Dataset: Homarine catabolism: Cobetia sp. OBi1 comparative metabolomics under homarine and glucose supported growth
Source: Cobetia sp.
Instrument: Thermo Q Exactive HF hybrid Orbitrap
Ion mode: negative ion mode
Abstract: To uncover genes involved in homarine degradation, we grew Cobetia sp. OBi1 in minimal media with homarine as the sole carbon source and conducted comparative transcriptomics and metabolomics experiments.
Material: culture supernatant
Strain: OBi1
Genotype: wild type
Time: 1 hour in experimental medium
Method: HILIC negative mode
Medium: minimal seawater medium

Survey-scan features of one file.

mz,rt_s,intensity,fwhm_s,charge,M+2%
68.013,557,3.9e5,5,-,-
148.051,557,2.4e5,18,-,-
124.051,557,2.3e5,6,-,-
66.009,557,1.8e5,4,-,-
108.019,557,1.4e5,9,-,-
121.040,557,1.4e5,19,-,-
173.046,557,9.8e4,14,-,-
134.072,557,9.2e4,31,-,-
94.029,557,8.5e4,39,-,-
134.972,557,7.5e4,19,-,-
128.034,558,8.4e4,12,-,-
160.062,558,6.6e4,10,-,-
202.997,559,7.6e4,14,-,-
210.060,560,4.7e5,31,-,-
61.998,560,2.4e5,20,-,-
68.024,560,1.2e5,7,-,-
212.017,560,1.1e5,10,-,-
249.971,560,9.2e4,38,-,-
123.019,560,8.6e4,16,-,-
200.997,560,7.2e4,18,-,-
212.877,561,1.7e5,44,-,-
179.056,561,1.3e5,8,-,-
227.138,561,1.0e5,6,-,-
129.055,561,6.3e4,14,-,-
82.960,561,5.8e4,7,-,-
234.933,562,8.9e4,42,-,-
490.036,562,8.5e4,5,-,-
312.900,563,9.1e4,11,-,-
63.961,563,8.1e4,16,-,-
169.098,563,7.3e4,6,-,-
117.045,563,6.0e4,7,-,-
123.940,563,5.5e4,8,-,-
61.001,564,2.8e5,30,-,-
135.035,564,8.8e4,15,-,-
122.035,566,1.9e5,14,-,-
181.059,566,5.7e4,14,-,-
133.991,566,5.2e4,9,-,-
105.045,567,4.0e5,28,-,-
136.051,567,3.2e5,12,-,-
173.046,567,1.1e5,20,-,-
